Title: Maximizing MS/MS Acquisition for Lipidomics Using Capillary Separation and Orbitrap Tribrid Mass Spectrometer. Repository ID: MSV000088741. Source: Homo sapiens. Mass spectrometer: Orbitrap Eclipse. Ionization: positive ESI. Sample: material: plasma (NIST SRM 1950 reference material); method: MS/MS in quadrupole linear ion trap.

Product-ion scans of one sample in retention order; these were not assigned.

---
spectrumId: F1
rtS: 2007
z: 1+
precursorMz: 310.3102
mz_array: [54.950,56.938,58.896,59.893,68.941,80.989,83.068,85.051,86.058,95.043,97.036,101.113,107.034,108.996,111.086,121.087,123.071,125.084,135.013,149.057,163.113,181.008,233.289,250.227,265.092,275.310,292.140,293.327]
intensity_array: [0.106,0.367,0.562,0.174,0.236,0.138,0.196,0.077,0.078,0.087,0.463,1.000,0.099,0.142,0.080,0.102,0.245,0.130,0.112,0.152,0.094,0.076,0.077,0.097,0.225,0.170,0.073,0.112]

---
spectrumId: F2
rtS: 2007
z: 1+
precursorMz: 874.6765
mz_array: [86.034,94.921,97.001,104.043,121.009,123.152,141.040,146.969,150.932,175.069,184.072,221.235,247.221,263.310,265.115,314.243,359.171,377.098,387.251,405.037,423.303,482.433,557.478,575.386,577.770,691.777,815.346,815.724]
intensity_array: [0.066,0.091,0.068,0.061,0.063,0.063,0.065,0.049,0.179,0.088,1.000,0.063,0.051,0.099,0.214,0.396,0.108,0.058,0.098,0.090,0.061,0.072,0.065,0.083,0.074,0.058,0.124,0.122]

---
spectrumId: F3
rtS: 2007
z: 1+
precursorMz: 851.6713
mz_array: [70.951,86.061,124.998,147.001,184.011,185.027,538.436,556.138,578.613,628.763,646.731,668.221,668.684,669.520,792.225,792.690,793.256]
intensity_array: [0.014,0.106,0.012,0.069,0.406,0.044,0.020,0.012,0.014,0.024,0.029,0.028,1.000,0.018,0.024,0.674,0.056]

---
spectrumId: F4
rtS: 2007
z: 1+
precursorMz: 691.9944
mz_array: [381.963,382.992,394.126,397.736,402.846,424.018,437.875,439.834,442.519,465.657,466.139,466.758,467.088,479.948,480.659,481.586,507.947,508.949,522.794,524.114,549.982,550.767,554.178,555.076,581.847,589.360,604.935,632.108]
intensity_array: [0.144,0.261,0.168,0.126,0.127,0.256,0.111,0.128,0.109,0.240,0.168,0.188,0.110,0.110,0.116,0.131,0.434,0.162,0.571,0.094,1.000,0.170,0.099,0.114,0.114,0.093,0.108,0.163]

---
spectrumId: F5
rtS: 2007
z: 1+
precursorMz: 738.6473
mz_array: [84.925,86.089,95.131,97.062,102.093,123.140,125.066,146.880,184.015,185.023,186.066,199.057,297.257,313.117,325.760,367.217,452.244,467.403,494.128,551.813,557.601,578.828,599.522,599.944,669.685,681.616,682.250,722.430]
intensity_array: [0.041,0.075,0.033,0.029,0.107,0.047,0.038,0.038,1.000,0.314,0.089,0.024,0.022,0.033,0.036,0.022,0.021,0.060,0.031,0.036,0.049,0.022,0.176,0.034,0.034,0.086,0.021,0.031]

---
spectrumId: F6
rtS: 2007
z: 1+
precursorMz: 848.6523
mz_array: [85.088,86.120,95.099,97.039,109.065,120.950,125.039,140.982,151.132,158.951,162.977,184.045,184.901,186.050,221.151,237.243,239.186,300.980,397.240,397.832,482.353,549.749,571.398,571.711,575.447,589.634,665.621,758.762]
intensity_array: [0.015,0.063,0.018,0.018,0.018,0.016,0.014,0.016,0.050,0.019,0.019,1.000,0.039,0.023,0.022,0.017,0.115,0.013,0.037,0.015,0.044,0.015,0.022,0.028,0.020,0.014,0.047,0.015]

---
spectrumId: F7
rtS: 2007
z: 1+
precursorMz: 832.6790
mz_array: [86.028,107.059,124.907,146.992,184.051,185.024,186.038,489.350,627.565,648.529,649.590,650.664,773.526,774.088]
intensity_array: [0.127,0.011,0.016,0.139,1.000,0.070,0.030,0.013,0.092,0.011,0.717,0.011,0.278,0.013]

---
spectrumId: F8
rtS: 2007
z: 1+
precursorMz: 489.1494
mz_array: [56.921,72.935,74.102,94.902,105.040,119.110,122.978,128.112,167.083,240.990,253.119,281.000,320.873,358.959,360.876,377.185,384.668,393.184,400.656,401.034,407.693,411.081,414.898,418.876,419.237,433.261,444.863,471.414]
intensity_array: [0.140,0.102,0.105,0.070,0.758,0.131,0.634,0.067,0.070,0.109,0.065,0.066,0.091,0.112,0.088,0.382,0.161,0.113,0.071,0.416,0.072,1.000,0.065,0.721,0.070,0.261,0.082,0.066]

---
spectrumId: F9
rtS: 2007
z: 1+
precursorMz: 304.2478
mz_array: [54.893,57.008,69.007,71.072,72.930,81.058,83.997,96.957,99.074,107.088,111.137,113.120,142.071,143.060,144.938,159.150,159.921,163.137,198.152,199.252,215.144,220.122,241.120,244.148,258.040,276.121,285.975,286.281]
intensity_array: [0.054,0.058,0.450,0.038,0.058,0.039,0.031,0.027,0.219,0.032,1.000,0.118,0.055,0.040,0.032,0.026,0.076,0.024,0.028,0.069,0.075,0.027,0.034,0.046,0.027,0.027,0.043,0.028]

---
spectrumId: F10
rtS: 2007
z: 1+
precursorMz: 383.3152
mz_array: [57.021,66.889,68.912,81.047,83.045,85.064,90.929,95.121,97.074,98.962,107.017,111.055,113.108,123.134,137.175,163.192,196.929,213.005,239.234,248.881,257.267,267.151,273.738,327.022,329.093,347.044,355.708,365.217]
intensity_array: [0.368,0.064,0.055,0.135,0.137,0.097,0.027,0.207,0.114,0.027,0.029,0.046,0.042,0.080,0.040,0.032,0.090,0.095,0.059,0.022,0.024,0.051,0.024,1.000,0.028,0.023,0.117,0.066]

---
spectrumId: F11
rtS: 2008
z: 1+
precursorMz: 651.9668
mz_array: [262.306,264.171,265.309,355.795,356.122,359.930,383.755,385.392,397.799,399.690,425.022,425.658,425.993,440.872,467.883,481.810,482.753,483.131,509.896,514.039,524.672,524.996,525.431,552.022,552.578,583.877,610.125,633.742]
intensity_array: [0.038,0.101,0.147,0.101,0.055,0.041,0.366,0.060,0.038,0.123,0.047,0.198,0.232,0.069,0.459,0.043,0.164,0.104,0.442,0.061,0.041,0.406,0.046,1.000,0.080,0.199,0.040,0.060]

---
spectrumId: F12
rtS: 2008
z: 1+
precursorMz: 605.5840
mz_array: [66.944,68.986,71.011,81.074,82.046,82.989,85.075,97.098,110.098,123.059,135.113,202.100,236.131,264.268,265.239,266.312,283.336,284.310,299.275,300.227,340.328,346.333,347.301,347.922,570.457,571.156,571.567,588.567]
intensity_array: [0.041,0.113,0.062,0.068,0.038,0.064,0.062,0.039,0.041,0.055,0.076,0.032,0.082,0.295,0.472,0.507,0.096,0.090,0.631,0.423,0.135,0.458,0.636,0.032,0.033,0.032,1.000,0.240]

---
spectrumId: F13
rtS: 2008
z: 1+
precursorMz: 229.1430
mz_array: [55.014,57.004,66.993,69.002,70.036,73.053,83.120,88.103,89.104,93.000,95.012,97.071,99.087,100.043,108.071,109.109,110.993,114.048,115.052,123.028,142.087,144.978,151.010,159.008,173.043,183.008,200.979,211.115]
intensity_array: [0.078,0.030,0.017,0.184,0.018,0.020,0.027,0.084,0.017,0.013,0.032,0.023,0.014,1.000,0.072,0.037,0.016,0.079,0.058,0.024,0.036,0.018,0.054,0.021,0.013,0.028,0.014,0.024]

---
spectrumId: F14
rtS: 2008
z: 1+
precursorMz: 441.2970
mz_array: [56.900,69.093,71.077,81.045,83.011,95.038,97.062,99.064,100.971,109.070,111.083,134.951,153.042,159.026,181.117,202.059,203.208,217.055,247.191,265.149,285.217,315.240,327.134,352.051,380.974,381.449,384.216,385.111]
intensity_array: [0.047,0.043,0.034,0.076,0.031,0.079,0.040,1.000,0.029,0.037,0.046,0.043,0.028,0.145,0.104,0.028,0.042,0.047,0.037,0.031,0.027,0.074,0.038,0.431,0.031,0.133,0.020,0.092]

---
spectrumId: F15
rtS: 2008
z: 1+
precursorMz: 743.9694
mz_array: [125.023,184.058,385.690,386.099,413.693,427.939,428.896,429.899,446.231,455.737,469.725,470.739,480.290,484.804,496.869,498.033,511.880,512.445,512.887,526.942,538.891,539.306,540.001,578.798,579.944,601.990,620.879,621.822]
intensity_array: [0.029,1.000,0.037,0.028,0.093,0.033,0.032,0.021,0.023,0.084,0.039,0.112,0.022,0.023,0.024,0.058,0.053,0.050,0.097,0.049,0.043,0.030,0.167,0.022,0.043,0.029,0.036,0.239]

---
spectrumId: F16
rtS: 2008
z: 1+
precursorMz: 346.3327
mz_array: [56.889,60.049,66.970,68.971,71.014,71.965,74.034,81.007,83.045,87.046,93.047,94.965,97.120,98.863,102.122,107.050,108.062,109.023,110.129,111.049,123.062,134.986,148.966,172.012,254.150,269.041,290.316,310.996]
intensity_array: [0.390,0.337,0.447,0.366,0.285,0.284,0.264,0.390,1.000,0.422,0.568,0.491,0.586,0.306,0.524,0.239,0.184,0.225,0.240,0.463,0.221,0.524,0.237,0.199,0.220,0.224,0.354,0.205]

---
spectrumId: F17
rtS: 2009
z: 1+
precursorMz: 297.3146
mz_array: [54.987,57.018,58.981,69.034,71.023,72.971,81.022,83.027,85.082,90.889,93.001,97.045,109.112,111.034,121.070,123.018,133.067,139.078,149.106,198.983,209.201,225.012,226.988,229.075,241.143,279.193,281.093,282.954]
intensity_array: [0.378,0.509,0.072,0.276,0.195,0.202,0.288,0.250,0.121,0.191,0.143,0.270,0.096,0.139,0.174,0.095,0.117,0.132,0.075,0.093,0.085,0.293,1.000,0.138,0.072,0.075,0.167,0.222]

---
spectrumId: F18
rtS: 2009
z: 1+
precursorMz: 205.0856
mz_array: [54.958,73.964,83.062,87.034,88.110,93.897,96.935,101.917,106.090,108.094,114.858,119.095,123.107,123.964,124.912,132.906,133.928,135.960,146.172,148.926,149.913,159.955,163.985,165.001,178.110,178.989,188.057,191.174]
intensity_array: [0.211,0.134,0.256,0.209,0.146,0.152,0.137,0.191,0.165,0.146,0.291,0.262,0.133,0.461,0.158,0.265,0.146,0.456,0.225,0.513,1.000,0.339,0.318,0.240,0.276,0.128,0.592,0.234]

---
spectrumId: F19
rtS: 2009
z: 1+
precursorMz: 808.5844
mz_array: [125.034,146.969,184.080,185.058,603.583,625.630,749.536]
intensity_array: [0.017,0.060,1.000,0.027,0.048,0.160,0.088]

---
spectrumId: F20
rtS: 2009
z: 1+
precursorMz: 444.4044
mz_array: [57.052,57.953,69.069,71.023,72.096,73.071,81.096,91.077,111.076,121.097,122.043,139.091,140.110,149.024,150.000,157.039,167.078,185.079,186.074,203.149,204.100,225.037,316.328,325.005,341.093,342.974,359.033,427.257]
intensity_array: [0.075,0.018,0.015,0.169,0.051,0.111,0.021,0.107,0.015,0.056,0.024,0.137,0.075,0.099,0.015,0.024,0.074,0.274,0.150,1.000,0.584,0.037,0.029,0.029,0.058,0.018,0.365,0.017]

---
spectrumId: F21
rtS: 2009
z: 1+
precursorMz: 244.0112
mz_array: [54.996,56.915,72.907,81.050,83.087,85.003,97.080,109.111,111.993,113.074,116.988,129.938,131.975,141.044,154.856,157.994,159.967,172.975,173.862,180.227,184.073,187.988,190.950,197.878,213.962,215.933,226.264,233.902]
intensity_array: [0.737,0.032,0.217,0.024,1.000,0.031,0.027,0.025,0.065,0.024,0.024,0.028,0.056,0.055,0.032,0.033,0.175,0.026,0.028,0.036,0.036,0.091,0.023,0.037,0.024,0.085,0.037,0.025]

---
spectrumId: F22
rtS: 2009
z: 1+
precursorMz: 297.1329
mz_array: [57.016,69.001,71.025,72.979,75.045,81.058,83.088,85.029,91.040,92.935,95.096,97.088,99.053,109.119,111.067,121.127,132.983,139.117,199.053,223.261,225.041,226.004,227.002,228.926,237.106,279.275,281.041,282.940]
intensity_array: [0.329,0.192,0.145,0.269,0.077,0.278,0.194,0.109,0.248,0.083,0.161,0.201,0.082,0.074,0.116,0.125,0.167,0.118,0.084,0.072,0.313,0.170,1.000,0.141,0.064,0.096,0.163,0.153]

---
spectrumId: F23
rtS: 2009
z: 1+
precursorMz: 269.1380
mz_array: [42.966,45.921,54.984,55.924,56.979,71.064,71.883,81.012,83.068,84.089,86.957,97.019,97.969,99.040,100.048,102.943,110.052,111.093,142.986,150.098,155.040,158.019,167.995,200.027,214.138,224.144,228.127,252.266]
intensity_array: [0.082,0.079,0.472,0.102,0.464,0.195,0.067,0.067,0.117,0.069,0.086,0.092,0.086,1.000,0.451,0.068,0.050,0.063,0.057,0.050,0.072,0.292,0.100,0.097,0.063,0.114,0.129,0.084]

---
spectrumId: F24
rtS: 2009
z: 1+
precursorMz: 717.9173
mz_array: [184.069,386.798,400.689,401.833,402.685,426.915,427.706,428.752,442.815,443.794,470.807,484.892,485.800,495.699,497.930,512.175,512.973,516.704,518.001,523.810,537.788,544.854,551.888,565.908,566.934,581.059,594.016,607.928]
intensity_array: [0.719,0.510,0.244,0.192,0.181,0.154,0.355,0.734,0.203,0.410,0.703,0.176,0.333,0.146,0.140,0.150,1.000,0.354,0.207,0.441,0.159,0.551,0.279,0.329,0.151,0.753,0.194,0.348]

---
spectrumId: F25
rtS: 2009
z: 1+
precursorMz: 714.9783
mz_array: [121.092,355.910,382.880,383.681,398.703,399.895,424.820,425.856,440.812,466.798,467.885,482.857,492.856,509.882,510.269,513.696,514.112,514.778,535.830,536.828,541.887,562.675,563.039,563.848,577.890,590.976,604.793,605.127]
intensity_array: [0.120,0.150,0.169,0.911,0.306,0.145,0.370,0.888,0.363,0.157,1.000,0.498,0.103,0.863,0.254,0.248,0.146,0.212,0.161,0.166,0.516,0.113,0.292,0.212,0.869,0.223,0.168,0.325]

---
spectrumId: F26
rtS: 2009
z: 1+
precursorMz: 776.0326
mz_array: [147.075,284.943,358.737,386.826,387.722,401.848,407.263,440.657,469.690,471.031,471.869,482.703,485.858,513.914,516.835,529.786,545.146,545.566,545.916,552.895,554.818,566.855,582.089,594.942,608.925,654.451,654.777,719.123]
intensity_array: [0.331,0.240,0.344,0.282,0.718,0.504,0.257,0.362,0.354,0.417,0.296,0.475,0.336,0.845,0.405,0.349,0.471,0.285,0.709,0.321,0.244,0.283,0.278,0.260,0.565,0.255,0.686,1.000]

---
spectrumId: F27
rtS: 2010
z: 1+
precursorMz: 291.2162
mz_array: [54.984,56.908,58.954,71.069,83.047,89.039,95.042,97.069,105.017,118.898,121.021,123.043,135.052,147.049,148.990,150.933,161.027,163.150,191.144,197.118,199.127,203.199,207.162,213.084,214.965,245.204,272.922,273.286]
intensity_array: [0.126,0.792,0.234,0.107,0.171,0.115,0.176,0.113,0.308,0.095,1.000,0.262,0.219,0.265,0.170,0.117,0.124,0.163,0.096,0.378,0.172,0.097,0.122,0.246,0.091,0.242,0.145,0.217]

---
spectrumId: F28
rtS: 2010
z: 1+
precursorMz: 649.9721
mz_array: [83.039,251.130,252.262,262.270,264.322,265.247,280.244,282.212,283.215,353.795,381.986,398.402,423.904,424.325,438.827,466.050,480.713,507.426,507.977,523.019,549.904,581.951,601.687,613.526,620.382,631.453,631.827,632.151]
intensity_array: [0.063,0.128,0.068,1.000,0.496,0.600,0.126,0.175,0.110,0.091,0.081,0.047,0.108,0.052,0.074,0.065,0.048,0.071,0.184,0.108,0.303,0.181,0.050,0.073,0.050,0.150,0.195,0.090]

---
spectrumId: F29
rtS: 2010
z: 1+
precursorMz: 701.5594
mz_array: [86.036,87.066,89.062,91.005,95.125,96.990,117.068,124.833,133.050,156.140,183.981,184.945,222.998,224.967,227.902,238.908,240.942,291.357,295.228,313.214,339.061,355.076,359.307,469.186,495.026,517.254,578.782,666.556]
intensity_array: [0.062,0.025,0.029,0.028,0.021,0.020,0.034,0.030,0.024,0.030,1.000,0.158,0.023,0.052,0.027,0.050,0.035,0.021,0.023,0.024,0.044,0.020,0.035,0.020,0.021,0.035,0.038,0.044]

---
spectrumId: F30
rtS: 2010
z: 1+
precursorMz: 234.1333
mz_array: [44.905,54.932,57.017,59.016,70.923,73.013,83.080,88.961,97.036,99.045,100.974,111.061,122.073,129.029,146.993,150.150,154.999,157.102,171.104,173.028,177.070,192.246,199.127,206.102,216.261,217.086,219.074,234.135]
intensity_array: [0.194,0.136,0.081,0.037,0.055,0.037,0.146,0.056,0.031,0.060,0.081,0.344,0.033,0.098,0.087,0.041,0.576,0.026,0.023,1.000,0.038,0.041,0.148,0.052,0.026,0.690,0.023,0.782]

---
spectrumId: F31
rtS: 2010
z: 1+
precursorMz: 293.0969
mz_array: [55.023,56.981,58.906,67.035,69.057,70.883,81.083,94.971,97.122,100.953,106.932,109.015,121.072,123.014,135.142,139.072,148.972,159.097,163.003,175.021,177.074,181.097,197.043,202.162,219.126,233.066,251.018,275.228]
intensity_array: [0.026,0.104,0.066,0.028,0.053,0.037,0.047,0.066,0.026,0.509,0.047,0.076,0.057,1.000,0.047,0.028,0.226,0.030,0.035,0.032,0.035,0.040,0.147,0.031,0.035,0.064,0.060,0.029]

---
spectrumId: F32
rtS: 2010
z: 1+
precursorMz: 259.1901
mz_array: [54.931,57.049,68.983,71.066,81.008,83.009,92.930,99.093,101.081,109.005,111.062,119.039,122.951,129.090,133.172,135.010,146.978,149.001,157.052,169.035,170.999,185.229,189.110,199.083,202.961,217.002,231.020,241.019]
intensity_array: [0.213,0.410,0.196,0.485,0.412,0.546,0.242,0.258,0.841,0.359,0.494,0.450,1.000,0.359,0.235,0.505,0.423,0.290,0.288,0.214,0.313,0.206,0.617,0.329,0.449,0.364,0.223,0.286]

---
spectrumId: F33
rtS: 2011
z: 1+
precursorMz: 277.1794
mz_array: [56.952,57.920,59.960,82.960,107.935,108.902,118.987,133.109,147.109,148.064,157.106,158.034,159.161,159.993,161.000,165.996,175.828,177.049,199.988,205.045,217.215,218.120,221.063,222.064,222.875,230.202,234.982,236.186]
intensity_array: [1.000,0.332,0.549,0.278,0.162,0.238,0.185,0.147,0.128,0.140,0.279,0.138,0.213,0.215,0.141,0.198,0.283,0.245,0.137,0.206,0.175,0.263,0.317,0.533,0.139,0.142,0.144,0.837]

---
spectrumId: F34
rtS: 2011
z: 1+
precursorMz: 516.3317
mz_array: [85.101,88.098,95.018,109.905,119.026,127.076,135.122,152.113,172.115,201.142,238.264,243.280,264.177,303.372,327.314,350.255,355.266,365.422,404.392,415.351,419.033,439.420,453.225,454.825,460.221,463.539,481.353,498.443]
intensity_array: [0.294,0.225,0.124,0.072,0.373,0.195,0.106,0.059,0.069,0.065,0.070,0.069,0.058,0.060,0.443,0.123,1.000,0.069,0.113,0.144,0.058,0.072,0.109,0.079,0.189,0.085,0.152,0.136]

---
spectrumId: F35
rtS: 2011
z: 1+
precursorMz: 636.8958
mz_array: [264.237,265.244,338.132,339.273,340.365,384.733,385.691,401.212,402.419,402.924,413.672,417.144,428.802,429.806,442.878,443.850,470.871,471.656,485.961,512.694,513.996,528.869,540.110,555.935,602.327,602.674,619.741,621.880]
intensity_array: [0.402,0.371,0.284,0.481,0.386,0.225,0.303,0.370,0.300,0.249,0.292,0.262,0.246,1.000,0.276,0.397,0.248,0.733,0.334,0.362,0.502,0.321,0.358,0.339,0.362,0.324,0.525,0.265]

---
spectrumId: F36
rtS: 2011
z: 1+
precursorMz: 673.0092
mz_array: [80.898,84.048,284.853,347.880,352.678,352.992,353.388,354.886,380.827,395.749,396.737,422.804,436.970,437.777,438.891,464.803,476.179,480.220,506.902,507.250,512.825,519.111,521.724,533.835,540.779,547.790,549.035,631.121]
intensity_array: [0.103,0.106,0.130,0.091,0.227,0.170,0.087,0.126,0.385,0.226,0.078,0.450,0.090,0.104,0.175,0.379,0.094,0.164,0.386,0.106,0.114,0.086,0.307,0.083,0.080,0.094,1.000,0.109]

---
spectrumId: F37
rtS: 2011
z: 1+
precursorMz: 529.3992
mz_array: [59.919,85.078,86.077,102.131,104.079,184.018,258.109,346.256,473.289,511.400,529.401]
intensity_array: [0.014,0.014,0.057,0.129,0.722,1.000,0.023,0.030,0.011,0.198,0.640]

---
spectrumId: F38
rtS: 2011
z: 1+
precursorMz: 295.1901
mz_array: [72.956,81.056,85.012,91.019,95.011,105.027,109.074,123.120,133.100,137.109,147.136,149.069,161.039,163.117,165.103,175.060,193.048,209.010,221.136,222.132,225.005,227.037,228.980,231.244,239.206,249.126,277.058,295.193]
intensity_array: [0.238,0.014,0.021,0.210,0.017,0.014,0.022,0.027,0.019,0.032,0.019,0.025,0.029,0.018,0.016,0.028,0.021,0.016,0.059,0.033,1.000,0.155,0.028,0.030,0.015,0.047,0.028,0.078]

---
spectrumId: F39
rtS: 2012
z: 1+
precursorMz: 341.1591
mz_array: [54.990,56.965,57.976,67.000,69.055,71.083,73.037,75.017,81.070,83.029,85.081,91.020,95.080,97.080,99.040,111.086,123.135,129.033,135.086,149.111,165.084,177.190,249.188,267.913,280.856,304.987,323.259,325.003]
intensity_array: [0.206,0.282,0.029,0.087,0.034,0.127,0.867,0.032,0.065,0.065,0.107,0.808,0.101,0.045,1.000,0.029,0.056,0.029,0.032,0.032,0.035,0.037,0.042,0.032,0.026,0.030,0.035,0.370]

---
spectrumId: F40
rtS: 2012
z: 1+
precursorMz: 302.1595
mz_array: [56.956,71.074,81.058,84.981,92.964,95.046,97.080,99.087,102.026,105.070,107.108,109.117,113.054,123.117,131.176,134.012,141.045,145.004,152.989,163.080,173.045,201.072,202.015,213.056,218.206,224.914,242.067,284.228]
intensity_array: [0.053,0.017,0.021,0.051,0.019,0.023,0.037,1.000,0.105,0.023,0.020,0.033,0.035,0.052,0.017,0.021,0.070,0.029,0.023,0.037,0.031,0.021,0.033,0.143,0.028,0.019,0.021,0.032]

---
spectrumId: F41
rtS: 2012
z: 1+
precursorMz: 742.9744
mz_array: [86.050,156.090,184.148,185.196,398.657,410.782,411.873,425.730,426.699,427.015,453.957,467.805,469.010,482.864,495.915,497.842,510.932,525.002,537.920,554.105,560.437,570.485,577.984,619.353,619.740,620.079,701.155,707.960]
intensity_array: [0.048,0.043,1.000,0.048,0.052,0.044,0.075,0.047,0.030,0.043,0.088,0.039,0.102,0.032,0.114,0.033,0.221,0.100,0.357,0.033,0.029,0.034,0.052,0.037,0.169,0.162,0.035,0.037]

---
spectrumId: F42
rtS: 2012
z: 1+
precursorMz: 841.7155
mz_array: [86.071,104.009,124.934,146.981,184.092,185.025,636.789,657.687,658.271,658.672,659.185,781.645,782.361,782.721]
intensity_array: [0.053,0.022,0.022,0.035,1.000,0.029,0.013,0.042,0.011,0.140,0.020,0.024,0.011,0.208]

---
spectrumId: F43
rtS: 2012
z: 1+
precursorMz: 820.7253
mz_array: [85.994,125.016,184.023,185.005,186.037,187.138,637.518,761.656]
intensity_array: [0.049,0.012,1.000,0.180,0.078,0.013,0.014,0.029]

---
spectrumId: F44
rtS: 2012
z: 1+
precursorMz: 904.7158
mz_array: [81.054,86.031,95.009,97.091,104.114,125.108,135.153,146.828,173.037,184.039,269.118,277.161,305.990,337.187,341.307,383.206,543.313,553.265,573.517,575.659,627.592,628.067,635.302,760.600,828.548,845.540,904.704]
intensity_array: [0.010,0.068,0.010,0.015,0.026,0.017,0.010,0.012,0.018,1.000,0.014,0.015,0.038,0.011,0.055,0.015,0.012,0.013,0.012,0.011,0.106,0.015,0.011,0.011,0.012,0.019,0.126]

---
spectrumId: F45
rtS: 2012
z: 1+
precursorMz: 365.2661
mz_array: [56.975,66.925,68.926,83.007,87.103,89.068,93.026,95.065,109.044,111.014,139.110,146.975,148.995,150.979,197.146,202.956,253.281,263.021,265.142,276.956,285.172,305.187,308.943,329.195,337.181,347.021,347.396,347.857]
intensity_array: [0.813,0.328,0.342,0.683,0.201,0.375,0.236,1.000,0.584,0.589,0.213,0.207,0.484,0.365,0.667,0.234,0.226,0.545,0.221,0.299,0.231,0.852,0.379,0.203,0.506,0.331,0.593,0.213]

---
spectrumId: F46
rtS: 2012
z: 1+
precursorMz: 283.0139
mz_array: [54.935,57.026,87.982,142.097]
intensity_array: [0.103,0.013,0.359,1.000]

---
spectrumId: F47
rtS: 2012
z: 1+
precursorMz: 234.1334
mz_array: [57.064,69.028,70.949,81.057,94.960,97.050,100.989,105.127,107.104,109.137,118.962,121.056,123.007,133.053,135.172,147.060,149.070,151.043,159.073,160.959,165.042,174.131,175.110,179.103,189.172,193.065,218.098,219.169]
intensity_array: [1.000,0.029,0.023,0.032,0.064,0.021,0.030,0.025,0.023,0.059,0.025,0.033,0.069,0.031,0.024,0.033,0.032,0.028,0.021,0.022,0.021,0.032,0.051,0.929,0.027,0.041,0.022,0.031]

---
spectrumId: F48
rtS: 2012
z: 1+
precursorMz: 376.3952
mz_array: [54.941,57.008,74.062,81.033,85.080,95.119,97.061,99.052,102.114,105.006,107.015,109.119,119.113,121.093,123.084,135.075,137.125,141.875,147.021,161.133,171.013,175.106,189.152,240.252,243.006,270.976,341.283,359.226]
intensity_array: [0.224,0.277,0.208,0.538,0.288,0.496,0.282,0.516,0.198,0.199,0.260,0.292,0.234,0.247,0.330,0.510,0.243,0.189,0.703,0.604,0.359,0.410,0.233,0.171,0.238,0.204,1.000,0.282]

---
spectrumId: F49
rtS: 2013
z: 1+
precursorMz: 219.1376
mz_array: [45.942,54.991,55.953,58.966,73.042,82.010,83.029,83.971,100.072,101.012,102.064,111.005,112.023,123.005,128.041,129.006,130.006,137.159,141.988,155.027,156.075,162.084,173.010,174.042,176.011,190.057,200.068,203.155]
intensity_array: [0.020,0.058,0.042,0.039,0.017,0.017,0.056,0.052,1.000,0.060,0.021,0.115,0.175,0.020,0.025,0.028,0.048,0.024,0.021,0.082,0.297,0.041,0.046,0.149,0.026,0.018,0.024,0.039]

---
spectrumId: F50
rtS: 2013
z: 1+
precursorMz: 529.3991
mz_array: [57.003,81.033,86.103,102.087,104.108,105.099,124.922,127.055,135.051,184.032,184.971,257.205,258.081,260.073,346.413,348.383,355.098,368.874,369.232,369.938,473.395,473.950,474.401,495.457,511.366,512.487,512.971,513.448]
intensity_array: [0.023,0.045,0.072,0.130,0.712,0.169,0.023,0.027,0.024,1.000,0.156,0.025,0.024,0.030,0.022,0.025,0.026,0.035,0.251,0.020,0.029,0.042,0.029,0.051,0.018,0.259,0.024,0.049]

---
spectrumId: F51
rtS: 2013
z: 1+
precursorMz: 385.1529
mz_array: [73.060,74.015,90.991,149.014,151.109,162.005,166.869,191.131,222.222,223.097,224.955,226.034,227.059,229.087,239.029,240.130,241.118,245.936,280.993,282.971,297.143,298.038,299.370,300.995,331.139,358.682,359.104,369.234]
intensity_array: [0.185,0.141,0.167,0.355,0.151,0.146,0.099,0.089,0.095,0.329,0.697,0.244,1.000,0.246,0.284,0.142,0.354,0.188,0.101,0.102,0.114,0.143,0.184,0.253,0.149,0.364,0.099,0.139]
